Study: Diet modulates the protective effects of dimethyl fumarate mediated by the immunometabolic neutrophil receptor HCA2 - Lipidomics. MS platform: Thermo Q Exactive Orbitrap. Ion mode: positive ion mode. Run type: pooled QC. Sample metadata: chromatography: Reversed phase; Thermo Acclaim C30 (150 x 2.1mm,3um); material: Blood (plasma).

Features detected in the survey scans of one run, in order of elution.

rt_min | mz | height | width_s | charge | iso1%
21.01 | 754.7284 | 9.5e6 | 8 | - | -
21.01 | 1004.8636 | 9.3e6 | 14 | 1 | 61
21.01 | 941.8319 | 7.4e6 | 32 | - | -
21.01 | 1065.9337 | 5.6e6 | 21 | - | -
21.01 | 537.5244 | 5.1e6 | 8 | - | -
21.01 | 967.8443 | 3.0e6 | 16 | - | -
21.01 | 1843.5630 | 2.2e6 | 13 | - | -
21.06 | 1578.3407 | 1.3e7 | 13 | 1 | 116
21.10 | 1717.5188 | 1.4e7 | 16 | - | -
21.10 | 1547.3710 | 8.5e6 | 10 | - | -
21.10 | 1744.5397 | 7.9e6 | 16 | - | -
21.10 | 903.9138 | 7.4e6 | 10 | - | -
21.10 | 897.7310 | 3.8e6 | 13 | 1 | 73
21.10 | 1553.3275 | 3.2e6 | 13 | - | -
21.10 | 903.7012 | 3.0e6 | 10 | - | -
21.10 | 975.7619 | 2.4e6 | 13 | - | -
21.14 | 885.7918 | 1.2e7 | 13 | - | -
21.14 | 829.7265 | 9.6e6 | 16 | - | -
21.14 | 902.7453 | 9.4e6 | 10 | 1 | 63
21.14 | 1079.9465 | 6.4e6 | 27 | 1 | 82
21.14 | 1795.5640 | 6.4e6 | 10 | - | -
21.14 | 1813.6146 | 5.7e6 | 7 | - | -
21.14 | 577.4716 | 4.5e6 | 16 | - | -
21.14 | 944.8453 | 4.1e6 | 16 | - | -
21.18 | 1549.3844 | 1.2e7 | 13 | 1 | 114
21.18 | 728.6344 | 1.2e7 | 8 | - | -
21.18 | 1554.3398 | 1.1e7 | 10 | - | -
21.18 | 1523.3692 | 1.1e7 | 10 | 1 | 111
21.18 | 960.8044 | 4.2e6 | 21 | - | -
21.18 | 911.8030 | 4.2e6 | 21 | - | -
21.18 | 655.5654 | 3.7e6 | 13 | - | -
21.18 | 367.3357 | 2.4e6 | 27 | - | -
21.23 | 981.8683 | 1.0e7 | 27 | - | -
21.23 | 591.5355 | 8.3e6 | 14 | 1 | 41
21.23 | 896.7754 | 5.4e6 | 16 | 1 | 38
21.23 | 2011.7796 | 2.8e6 | 14 | - | -
21.23 | 617.5499 | 2.6e6 | 11 | - | -
21.23 | 985.8204 | 1.9e6 | 14 | - | -
21.27 | 287.2730 | 1.3e7 | 14 | - | -
21.27 | 1347.1823 | 1.2e7 | 8 | 1 | 46
21.27 | 273.2574 | 7.0e6 | 14 | - | -
21.27 | 313.2885 | 6.5e6 | 14 | - | -
21.27 | 370.3299 | 3.7e6 | 28 | - | -
21.27 | 565.5194 | 3.2e6 | 30 | - | -
21.27 | 695.6364 | 2.0e6 | 14 | - | -
21.32 | 838.7866 | 1.2e7 | 14 | 1 | 69
21.32 | 808.7749 | 1.0e7 | 8 | - | -
21.32 | 2040.7358 | 9.7e6 | 11 | 1 | 143
21.32 | 895.7715 | 5.0e6 | 14 | - | -
21.32 | 921.7910 | 4.9e6 | 14 | 1 | 58
21.32 | 1006.8815 | 4.2e6 | 19 | 1 | 66
21.32 | 869.7589 | 2.5e6 | 14 | 1 | 81
21.32 | 521.4558 | 1.2e6 | 19 | - | -
21.36 | 942.8493 | 1.4e7 | 14 | 1 | 68
21.36 | 537.5244 | 9.9e6 | 11 | - | -
21.36 | 1351.2048 | 9.8e6 | 11 | 1 | 128
21.36 | 860.8072 | 8.9e6 | 11 | 1 | 52
21.36 | 834.7919 | 8.8e6 | 11 | 1 | 66
21.36 | 565.5556 | 6.5e6 | 8 | - | -
21.36 | 699.6086 | 5.7e6 | 11 | - | -
21.36 | 742.6481 | 4.4e6 | 11 | - | -
21.36 | 872.7699 | 4.4e6 | 28 | 1 | 42
21.36 | 968.8653 | 3.3e6 | 11 | 1 | 60
21.36 | 899.7898 | 2.0e6 | 36 | - | -
21.41 | 886.8230 | 1.2e7 | 11 | - | -
21.41 | 1556.3532 | 9.1e6 | 19 | - | -
21.41 | 589.5552 | 6.0e6 | 11 | - | -
21.41 | 961.8196 | 5.8e6 | 17 | 1 | 68
21.41 | 678.6193 | 5.4e6 | 17 | - | -
21.45 | 982.8786 | 1.1e7 | 11 | - | -
21.45 | 305.2470 | 4.8e6 | 19 | - | -
21.45 | 912.8380 | 1.7e6 | 19 | - | -
21.50 | 737.6946 | 2.8e6 | 11 | 1 | 50
21.50 | 1988.7867 | 2.3e6 | 19 | - | -
21.50 | 2592.3191 | 2.1e6 | 11 | 1 | 78
21.50 | 286.2605 | 6.2e5 | 19 | - | -
21.55 | 1860.7257 | 1.3e7 | 11 | 1 | 77
21.55 | 719.6509 | 1.2e7 | 19 | 1 | 28
21.55 | 287.2730 | 1.1e7 | 16 | - | -
21.55 | 257.2261 | 7.7e6 | 14 | - | -
21.55 | 259.2418 | 6.9e6 | 14 | 1 | 21
21.55 | 2562.3437 | 5.4e6 | 11 | - | -
21.55 | 614.5864 | 4.3e6 | 11 | - | -
21.55 | 370.3738 | 3.8e6 | 32 | - | -
21.55 | 327.3040 | 2.8e6 | 11 | - | -
21.55 | 261.2573 | 2.4e6 | 25 | - | -
21.55 | 301.2885 | 2.2e6 | 17 | - | -
21.55 | 386.3772 | 2.0e6 | 25 | - | -
21.55 | 2619.3300 | 2.0e6 | 11 | 1 | 77
21.59 | 1968.7419 | 1.2e7 | 14 | 1 | 162
21.59 | 1043.9539 | 9.9e6 | 14 | 1 | 76
21.59 | 893.8366 | 7.6e6 | 14 | - | -
21.59 | 1211.1450 | 7.0e6 | 11 | - | -
21.59 | 563.5398 | 6.3e6 | 17 | - | -
21.59 | 2015.8116 | 4.0e6 | 11 | 1 | 159
21.59 | 367.3360 | 1.2e6 | 11 | - | -
21.64 | 537.5240 | 1.1e7 | 14 | - | -
21.64 | 944.8631 | 1.0e7 | 14 | 1 | 66
21.64 | 866.8169 | 8.1e6 | 14 | 1 | 49
21.64 | 1977.8009 | 6.9e6 | 17 | 1 | 147
